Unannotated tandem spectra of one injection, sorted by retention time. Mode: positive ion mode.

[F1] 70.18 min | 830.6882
183.9738   100 / 681.1986   13 / 728.6508   11 / 573.7788   10 / 813.9583   9 /
546.5073   8 / 525.6052   7 / 812.4033   6 / 686.5376   6 / 813.0732   6 /
752.8243   5 / 647.8157   5 / 572.3693   5 / 547.6809   5 / 576.6454   5 /
792.9292   4 / 578.5137   3 / 557.4841   3 / 811.0465   3 / 528.9874   2

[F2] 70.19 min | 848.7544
549.4792   100 / 603.5251   34 / 575.4935   31 / 577.5101   29 / 95.0843   22 /
265.2485   18 / 109.0996   17 / 184.0706   12 / 97.0999   11 / 121.0993   10 /
579.5166   10 / 123.1152   9 / 135.1150   9 / 578.5133   7 / 551.4941   6 /
239.2328   6 / 111.1153   6 / 149.1300   5 / 247.2383   5 / 137.1306   4 /
574.4813   4 / 237.2181   4 / 211.2027   4 / 548.4679   4 / 151.1457   3 /
339.2855   3 / 313.2684   3 / 547.4603   3 / 107.0840   3 / 93.0686   2 /
285.2380   2 / 163.1455   2 / 165.1605   2 / 314.2740   2 / 524.4691   2

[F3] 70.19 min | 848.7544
523.0037   100 / 549.6693   77 / 831.3169   57 / 564.1949   40 / 603.7874   36 /
589.8600   34 / 565.7842   33 / 678.9182   32 / 521.7438   32 / 523.7087   31 /
577.2870   25 / 575.6149   18 / 255.9203   14 / 719.2604   13 / 706.7249   12 /
299.2612   11 / 551.6703   7

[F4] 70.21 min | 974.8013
629.6106   100 / 957.8937   61 / 653.6048   34 / 627.7126   16 / 675.5916   16 /
939.8879   11 / 651.5864   10 / 625.6188   10 / 649.6539   6 / 311.2642   5 /
339.4121   5 / 677.5321   4 / 956.1567   4 / 631.8422   3 / 647.6901   3 /
915.0117   3 / 655.7398   3 / 916.9471   2 / 561.7401   2 / 959.9222   2 /
537.5588   2 / 718.8634   2 / 315.3060   2

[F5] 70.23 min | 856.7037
184.0722   100 / 572.7269   5 / 602.6440   4 / 592.5645   4 / 524.7385   4 /
573.6897   3 / 552.6267   3 / 418.7488   3 / 526.5386   3 / 578.6915   3 /
626.6514   2 / 560.5958   2 / 698.8871   2 / 728.7666   2

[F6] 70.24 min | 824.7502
551.4855   100 / 579.5165   94 / 524.4669   90 / 550.4821   81 / 525.4703   78 /
578.5137   77 / 95.0843   41 / 184.0705   40 / 523.4640   29 / 109.0997   25 /
549.4797   23 / 577.5089   18 / 123.1151   18 / 265.2485   14 / 97.0999   14 /
96.0875   13 / 266.2521   13 / 239.2330   13 / 211.2022   13 / 553.4999   11 /
137.1305   10 / 212.2060   9 / 110.1029   8 / 552.4964   8 / 121.0994   7 /
240.2372   7 / 111.1152   7 / 124.1186   7 / 135.1148   6 / 765.5726   5 /
149.1302   5 / 98.1029   5 / 151.1455   3 / 107.0834   3 / 267.2555   3 /
193.1902   3

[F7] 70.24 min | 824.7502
579.5459   100 / 525.5064   94 / 524.5304   93 / 551.5258   83 / 550.5480   73 /
578.5612   72 / 807.6902   36 / 523.5552   31 / 549.5651   19 / 577.6289   19 /
553.5374   12 / 552.5056   12 / 765.6807   4

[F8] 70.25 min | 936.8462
311.2896   100 / 283.2586   48 / 95.0842   24 / 109.0997   17 / 121.0993   15 /
91.0529   13 / 135.1147   11 / 131.0836   11 / 107.0840   9 / 119.0836   9 /
93.0686   9 / 97.0998   9 / 105.0684   8 / 133.0992   8 / 123.1152   7 /
145.0992   7 / 117.0681   6 / 149.1302   5 / 184.0699   5 / 201.1597   4 /
111.1150   4 / 147.1142   4 / 143.0842   4 / 129.0680   3 / 163.1458   3 /
203.1762   3 / 339.2834   3 / 159.1144   3 / 137.1300   3 / 161.1287   3 /
199.1449   2 / 175.1451   2 / 157.0988   2

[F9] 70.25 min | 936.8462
920.0183   100 / 311.3010   98 / 918.9756   47 / 283.2599   37 / 878.5243   28 /
577.5659   23 / 603.6476   23 / 900.9834   22 / 653.4857   22 / 654.5216   22 /
589.5607   20 / 600.5839   19 / 633.5460   18 / 783.3243   18 / 339.3453   17 /
902.1844   17 / 813.7921   17 / 634.6039   16 / 608.3420   15 / 892.2452   15 /
383.4496   15 / 876.6364   15 / 615.4363   14 / 493.5417   14 / 920.6326   12 /
891.0823   12 / 879.1879   12 / 524.2007   12 / 918.1531   12 / 906.9282   11 /
609.7100   11 / 681.6420   10 / 431.2268   9 / 712.3188   9 / 906.0870   9 /
684.2236   9

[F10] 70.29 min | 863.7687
583.5486   100 / 609.6812   62 / 597.5917   59 / 561.6315   37 / 611.5818   37 /
585.6372   31 / 287.3589   28 / 551.5889   27 / 846.9690   27 / 623.5424   24 /
595.5518   23 / 532.6723   23 / 608.7617   22 / 569.7037   21 / 582.4940   21 /
581.4093   20 / 599.5935   19 / 552.6954   16 / 590.8829   16 / 507.6956   16 /
544.6531   16 / 571.5996   14 / 526.5429   13 / 272.0808   12 / 534.8926   12 /
807.0071   11 / 626.5981   11 / 496.7140   10 / 485.6889   10 / 270.2518   10 /
602.5586   9 / 508.5382   9 / 695.8024   8 / 604.5269   8 / 533.8552   8 /
490.5489   8

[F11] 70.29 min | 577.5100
577.5100   100 / 95.0843   87 / 109.0997   59 / 97.0999   39 / 121.0994   31 /
135.1148   31 / 123.1151   29 / 265.2486   26 / 239.2332   18 / 111.1153   18 /
149.1302   16 / 137.1304   14 / 247.2383   13 / 107.0841   9 / 93.0686   9 /
151.1458   9 / 165.1613   8 / 163.1457   7 / 125.1306   5 / 221.2231   4 /
96.0876   4 / 99.0791   3 / 266.2523   3 / 139.1098   3 / 110.1029   3 /
153.1251   3 / 177.1609   3 / 111.0790   3 / 136.1183   2 / 113.0946   2 /
179.1766   2 / 122.1028   2 / 97.0636   2 / 125.0943   2 / 191.1765   2 /
98.1032   2

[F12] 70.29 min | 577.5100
265.2448   100 / 239.2172   45 / 313.2448   26 / 321.2998   25 / 247.2358   24 /
503.5349   12 / 135.0754   8 / 149.0857   6 / 165.1178   6 / 123.0725   6 /
151.1116   6 / 221.2058   5 / 137.0687   5 / 163.0938   4 / 121.1171   4 /
237.2858   3 / 297.2651   3 / 177.1531   3 / 266.2632   3 / 521.5634   3 /
303.2758   2 / 293.2593   2

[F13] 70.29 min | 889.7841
184.0707   100 / 634.5365   92 / 95.0840   42 / 109.1003   28 / 855.1825   21 /
231.8585   20 / 665.0150   20 / 590.3856   20 / 260.3022   19 / 710.2512   19 /
304.0356   18 / 589.4962   17 / 761.5564   17 / 354.3887   17 / 183.1476   16 /
270.8004   15 / 90.0827   15 / 99.9770   14

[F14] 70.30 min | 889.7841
633.5605   100 / 552.3531   89 / 560.5651   69 / 534.5791   58 / 634.5841   58 /
607.5174   46 / 608.5732   45 / 596.5457   42 / 578.5858   42 / 569.6938   41 /
516.6153   37 / 533.6395   34 / 314.2323   33 / 287.2361   31 / 563.6627   31 /
536.8477   29 / 874.0449   28 / 312.3337   27 / 464.3446   27 / 544.6182   26 /
504.4575   25 / 628.6291   25 / 625.4438   24 / 413.2419   23 / 621.4227   23 /
591.5903   20 / 562.5730   20 / 650.5154   20 / 555.5039   19 / 609.5879   17 /
873.3231   17 / 507.5729   16 / 666.7247   15 / 543.6745   15 / 277.2627   15 /
606.8860   15

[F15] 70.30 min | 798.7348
461.3474   100 / 601.7205   75 / 468.4872   67 / 726.5197   49 / 184.1282   48 /
755.4652   31 / 739.9056   30 / 487.2739   26 / 465.6710   22 / 708.1549   22 /
572.7621   20 / 678.8153   18

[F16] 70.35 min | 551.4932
95.0842   100 / 109.0996   59 / 97.0998   29 / 123.1151   25 / 96.0875   17 /
121.0994   15 / 135.1148   13 / 111.1152   11 / 93.0686   10 / 110.1029   10 /
137.1303   10 / 107.0840   8 / 122.1026   6 / 98.1031   6 / 136.1182   6 /
149.1303   5 / 124.1183   4 / 551.4874   3 / 151.1454   3 / 239.2336   3 /
112.1185   3 / 108.0874   3 / 150.1334   2 / 99.0791   2 / 94.0719   2 /
138.1334   2

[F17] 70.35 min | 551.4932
239.1968   100 / 495.3512   39 / 266.2236   30 / 265.2641   24 / 211.1808   23 /
137.1377   20 / 267.2376   18 / 240.1326   15 / 212.2175   13 / 123.0941   13 /
247.2840   10 / 237.2318   8 / 213.2249   8 / 125.1472   7 / 241.2437   7 /
149.1537   7 / 151.1829   6 / 477.5561   6 / 287.3233   6 / 121.1351   5 /
163.1625   5 / 285.2074   4 / 135.1404   4 / 295.3267   4 / 193.1676   4 /
321.2982   4 / 249.2227   3 / 314.2905   3 / 150.1657   3 / 533.8320   3

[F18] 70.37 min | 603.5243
603.5256   100 / 95.0843   48 / 265.2487   39 / 109.0997   35 / 121.0995   35 /
135.1149   35 / 97.0999   29 / 247.2384   18 / 149.1303   18 / 123.1151   16 /
111.1153   14 / 107.0841   11 / 93.0686   9 / 163.1457   8 / 151.1459   7 /
165.1614   6 / 137.1305   6 / 153.1251   4 / 139.1097   4 / 111.0790   3 /
177.1612   3 / 125.1307   3 / 99.0792   3 / 191.1765   3 / 339.2845   2 /
125.0944   2 / 97.0636   2 / 205.1918   2 / 167.1401   2 / 113.0946   2 /
179.1766   2 / 127.1099   1 / 321.2739   1 / 266.2523   1 / 181.1560   1

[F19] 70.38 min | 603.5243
265.2338   100 / 321.2934   25 / 247.1662   23 / 339.2865   23 / 529.5408   18 /
547.5027   6 / 135.0345   5 / 163.1084   4 / 151.1331   4 / 165.1373   4 /
149.0513   4 / 266.2332   4 / 323.2802   4 / 303.2318   3 / 511.5716   3 /
237.1779   3 / 177.1859   2 / 293.3488   2

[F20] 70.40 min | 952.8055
653.5298   100 / 95.0842   79 / 652.5280   76 / 604.5281   60 / 109.0997   51 /
605.5327   49 / 121.0994   45 / 135.1147   43 / 119.0839   35 / 603.5220   35 /
93.0686   33 / 265.2482   33 / 131.0838   29 / 105.0682   28 / 91.0528   27 /
133.0991   27 / 97.0998   26 / 107.0839   26 / 339.2839   24 / 266.2521   24 /
159.1147   24 / 145.0996   24 / 149.1299   23 / 201.1606   22 / 651.5220   22 /
340.2887   21 / 117.0683   20 / 111.1155   18 / 123.1150   18 / 314.2513   17 /
655.5514   17 / 602.5100   17 / 173.1293   17 / 654.5616   14 / 215.1759   14 /
313.2444   13

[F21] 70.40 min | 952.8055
935.9333   100 / 652.6577   47 / 653.5864   45 / 604.5879   31 / 935.2921   25 /
605.6757   24 / 603.5438   17 / 892.5671   12 / 917.8087   11 / 602.6388   11 /
934.1505   10 / 669.5672   10 / 651.6725   8 / 654.4964   6 / 908.0684   5 /
313.1839   5 / 680.7841   5 / 655.5754   4 / 673.6928   4 / 492.4882   4 /
649.6410   4 / 685.5016   4 / 647.6772   4 / 601.4163   3 / 342.3129   3 /
910.9984   3 / 851.9709   3 / 893.8495   3 / 607.0344   3 / 853.9689   3 /
795.8274   2 / 289.1501   2 / 739.7292   2 / 532.4371   2 / 910.1110   2 /
576.5552   2

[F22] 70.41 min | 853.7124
571.5146   100 / 599.5336   52 / 597.4985   44 / 625.5598   32 / 549.5433   13 /
577.5726   6 / 572.4879   6 / 575.5714   5 / 603.6531   4 / 573.6413   3 /
600.4141   3

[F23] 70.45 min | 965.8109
683.4886   100 / 711.5883   69 / 709.2789   48 / 685.5288   42 / 947.8590   34 /
923.2841   33 / 947.1379   26 / 949.5731   25 / 841.8856   20 / 631.7727   17 /
935.7762   15 / 473.5334   15 / 657.5211   12 / 415.1617   12 / 888.5491   11 /
926.2416   9 / 570.0360   8 / 682.5338   8 / 387.3576   8 / 311.2137   7 /
663.5488   7 / 572.4866   7 / 545.3120   6 / 681.4092   6 / 837.1484   5 /
905.3976   5 / 547.4501   4 / 909.9978   4 / 589.5875   3 / 655.0692   3 /
564.1533   2

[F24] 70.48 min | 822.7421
549.4789   100 / 523.4629   56 / 577.5095   52 / 551.4941   36 / 95.0842   19 /
109.0995   12 / 239.2337   10 / 123.1146   9 / 97.1000   8 / 265.2482   6 /
121.0994   5 / 111.1152   5 / 211.2018   5 / 137.1302   4 / 313.2663   4 /
521.4478   4 / 135.1138   3 / 605.5282   3 / 237.2180   3 / 165.1613   2 /
149.1320   2 / 524.5118   2 / 385.0622   2

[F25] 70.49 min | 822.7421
549.5266   100 / 523.4803   76 / 577.5522   64 / 551.5477   53 / 805.7695   17 /
521.4861   7 / 605.6858   3 / 579.5109   3

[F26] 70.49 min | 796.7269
523.4638   100 / 551.4941   54 / 184.0703   53 / 495.4337   18 / 109.0998   13 /
95.0844   13 / 123.1148   11 / 239.2339   10 / 579.5270   10 / 211.2022   6 /
577.4700   6 / 97.1000   5 / 137.1308   5 / 404.7219   5 / 278.1303   4 /
130.1514   4 / 578.4781   4 / 695.3021   4 / 194.0394   4 / 203.1201   3 /
129.1289   3 / 365.2332   3 / 113.0203   3

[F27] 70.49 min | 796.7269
523.4684   100 / 551.6244   94 / 495.5179   25 / 579.6365   25 / 467.5276   7 /
778.3477   6 / 769.0745   5 / 480.4507   4 / 672.4213   4 / 499.4908   4 /
537.5641   4 / 183.9412   3 / 762.5072   3 / 655.6276   3 / 588.3929   3 /
654.4246   2 / 494.5601   2

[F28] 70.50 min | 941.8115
659.6046   100 / 661.7068   73 / 633.6584   62 / 923.3237   49 / 671.7779   45 /
637.7793   40 / 933.7441   38 / 685.7617   38 / 673.5964   27 / 924.1790   25 /
912.9042   24 / 542.7135   23 / 698.7308   21 / 657.7476   20 / 312.2546   20 /
694.8948   18 / 684.7859   16 / 668.5277   12 / 844.8923   10 / 321.2764   9 /
711.8795   8

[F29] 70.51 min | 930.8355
100.1107   100 / 184.0700   22 / 648.4938   14 / 626.5092   9 / 647.4925   8 /
95.0841   5 / 604.5234   4 / 625.5015   3 / 340.2865   3 / 650.5136   2 /
914.9471   2 / 577.5332   2 / 366.7115   2

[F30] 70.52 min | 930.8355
647.5477   100 / 648.7197   52 / 913.8300   49 / 673.7272   44 / 626.5778   38 /
625.6228   37 / 649.6719   28 / 585.6125   25 / 600.5629   19 / 627.8718   18 /
550.6808   14 / 645.7557   12 / 609.6545   9 / 631.5603   6 / 674.7111   6 /
619.7365   5 / 623.5612   5 / 886.5159   5 / 576.5769   4 / 523.6378   4 /
671.6057   4 / 633.6468   4 / 702.6570   3 / 578.5422   3 / 750.6758   3 /
565.5819   3 / 587.7375   3 / 831.8466   3 / 577.6311   3 / 895.8604   3 /
471.2915   3 / 870.8108   3 / 591.5850   3 / 599.6149   3 / 549.6789   3 /
611.5076   3

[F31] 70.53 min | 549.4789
549.4794   100 / 95.0843   45 / 109.0997   31 / 121.0994   22 / 135.1149   21 /
97.0999   21 / 123.1151   20 / 237.2178   11 / 111.1153   11 / 137.1304   10 /
149.1302   10 / 265.2487   8 / 211.2023   8 / 239.2332   8 / 219.2073   8 /
107.0840   5 / 93.0686   5 / 151.1458   4 / 163.1457   4 / 247.2384   4 /
139.1097   3 / 313.2693   3 / 125.0943   3 / 111.0789   3 / 125.1307   2 /
99.0792   2 / 165.1614   2 / 153.1251   2 / 97.0637   2 / 221.2230   1 /
113.0947   1 / 177.1619   1 / 193.1920   1

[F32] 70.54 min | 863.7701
564.5525   100 / 535.6602   55 / 863.7767   54 / 563.3922   48 / 604.6389   32 /
551.5461   23 / 311.2426   22 / 603.6602   21 / 846.2988   19 / 592.6956   19 /
609.5656   18 / 846.9836   18 / 576.5871   16 / 621.6099   13 / 591.8525   13 /
566.1509   12 / 537.6385   12 / 575.6329   9 / 523.6226   6 / 623.5353   6 /
590.5541   5 / 213.1148   5 / 581.7223   5 / 578.5988   4 / 533.5453   4 /
561.4517   4 / 339.2952   4 / 608.4700   4 / 577.6152   3 / 607.6467   3 /
828.8047   3 / 585.4838   3 / 625.6918   3 / 541.5923   3 / 589.6135   3 /
827.6683   3

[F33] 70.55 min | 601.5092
601.5106   100 / 95.0843   85 / 109.0998   58 / 121.0995   43 / 135.1149   38 /
123.1152   33 / 97.1000   27 / 263.2332   27 / 149.1304   23 / 93.0687   20 /
265.2489   20 / 107.0842   18 / 137.1305   15 / 163.1458   14 / 111.1153   12 /
133.0993   12 / 147.1147   11 / 247.2385   10 / 161.1302   10 / 545.4851   10 /
245.2229   9 / 175.1455   9 / 151.1459   9 / 119.0840   8 / 105.0685   7 /
91.0531   6 / 165.1614   6 / 527.4747   6 / 177.1611   6 / 111.0790   5 /
153.1252   5 / 139.1098   4 / 189.1610   4 / 97.0636   4 / 99.0792   4 /
339.2844   3

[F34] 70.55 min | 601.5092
319.2532   100 / 265.2000   61 / 263.2004   52 / 527.5199   46 / 545.5063   41 /
339.2596   31 / 245.1787   22 / 321.3234   20 / 247.1844   15 / 337.2674   14 /
509.5054   13 / 163.1404   10 / 149.0571   9 / 301.2183   9 / 135.0322   9 /
583.6058   9 / 175.1332   8 / 177.0808   8 / 335.3047   6 / 161.0741   6 /
347.3062   6 / 249.1583   6 / 189.1639   6 / 151.0986   5 / 133.1113   4 /
147.0323   4 / 203.1392   3 / 191.1802   3 / 165.0861   3 / 279.1902   3 /
201.1212   3 / 489.5248   3 / 273.2538   3 / 503.5123   3 / 303.2567   3 /
237.1766   3

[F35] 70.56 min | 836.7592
95.0842   100 / 109.0996   68 / 537.4788   64 / 563.4940   41 / 97.0997   38 /
577.5095   37 / 123.1150   34 / 111.1151   23 / 137.1304   21 / 265.2487   21 /
121.0994   18 / 135.1147   18 / 549.4799   17 / 591.5226   14 / 149.1299   12 /
184.0703   12 / 239.2323   9 / 151.1457   9 / 247.2376   7 / 93.0687   7 /
565.5125   7 / 107.0840   7 / 165.1612   6 / 125.1306   5 / 313.2662   5 /
211.2030   5 / 163.1448   4 / 339.2836   3 / 113.0935   3 / 447.1651   3 /
734.8853   3 / 207.2081   3 / 553.9175   2 / 91.0531   2 / 152.9395   2 /
461.0440   2

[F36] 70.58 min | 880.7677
184.0704   100 / 598.4791   14 / 576.4980   12 / 597.4757   10 / 624.4949   9 /
575.4943   9 / 578.5127   7 / 600.4940   7 / 602.5141   6 / 577.5093   5 /
599.4917   5 / 623.4910   5 / 601.5093   4 / 124.9981   3 / 626.5090   3 /
95.0843   3 / 604.5263   2

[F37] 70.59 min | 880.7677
597.5704   100 / 598.5788   93 / 599.5847   61 / 623.5904   60 / 624.5858   54 /
600.6066   52 / 625.6093   26 / 626.5891   23 / 576.6068   10 / 575.5765   8 /
601.6923   6 / 184.1327   6 / 577.6633   5 / 578.6853   4 / 602.7026   4 /
596.5235   3 / 572.6340   3 / 571.6308   3 / 595.5076   3 / 652.6470   3

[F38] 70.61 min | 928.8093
911.8628   100 / 629.6036   33 / 628.6045   23 / 603.5764   15 / 604.5903   12 /
605.5725   11 / 602.5801   11 / 910.8016   11 / 631.5927   10 / 630.6023   10 /
627.6514   9 / 893.8773   8 / 601.5576   6 / 599.5486   4 / 647.5931   4 /
673.6050   3 / 600.5818   3 / 625.6362   3 / 912.7881   2 / 645.4772   2

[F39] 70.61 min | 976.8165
95.0842   100 / 121.0994   64 / 91.0530   58 / 93.0686   56 / 109.0997   49 /
131.0836   46 / 119.0839   46 / 105.0684   43 / 135.1147   42 / 107.0840   37 /
133.0991   34 / 145.0989   31 / 117.0682   29 / 97.0999   28 / 159.1143   22 /
147.1146   21 / 123.1150   20 / 129.0681   17 / 173.1297   17 / 339.2841   17 /
149.1302   17 / 171.1141   16 / 201.1605   16 / 161.1298   16 / 163.1459   14 /
157.0992   14 / 143.0832   13 / 185.1296   13 / 111.1152   10 / 137.1305   10 /
603.5205   10 / 265.2492   9 / 175.1456   9 / 215.1753   9 / 203.1764   9 /
187.1456   8

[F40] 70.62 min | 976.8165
959.7628   100 / 677.6216   19 / 629.6249   14 / 649.5373   10 / 603.6495   9 /
627.7900   6 / 958.3669   5 / 941.5341   5 / 653.7617   5 / 703.7085   5 /
339.3633   5 / 655.6299   5 / 679.6345   4 / 675.7076   4 / 651.6588   4 /
628.8737   3 / 574.3857   3 / 948.8196   3 / 657.7058   3 / 874.2155   3 /
917.6427   3 / 631.7141   3 / 313.2546   3 / 916.6993   2 / 527.7806   2 /
669.5275   2

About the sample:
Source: Homo sapiens
Mass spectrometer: LTQ Orbitrap Velos
Strain: Calu-3
Time: 48 h
Extract: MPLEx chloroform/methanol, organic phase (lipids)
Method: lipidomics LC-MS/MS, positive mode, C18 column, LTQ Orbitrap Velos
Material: cultured lung cells, lipid extract
Treatment: pandemic H1N1 influenza virus (Cal04)
Title: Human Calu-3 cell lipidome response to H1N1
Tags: omics, lipidomics, H7N9
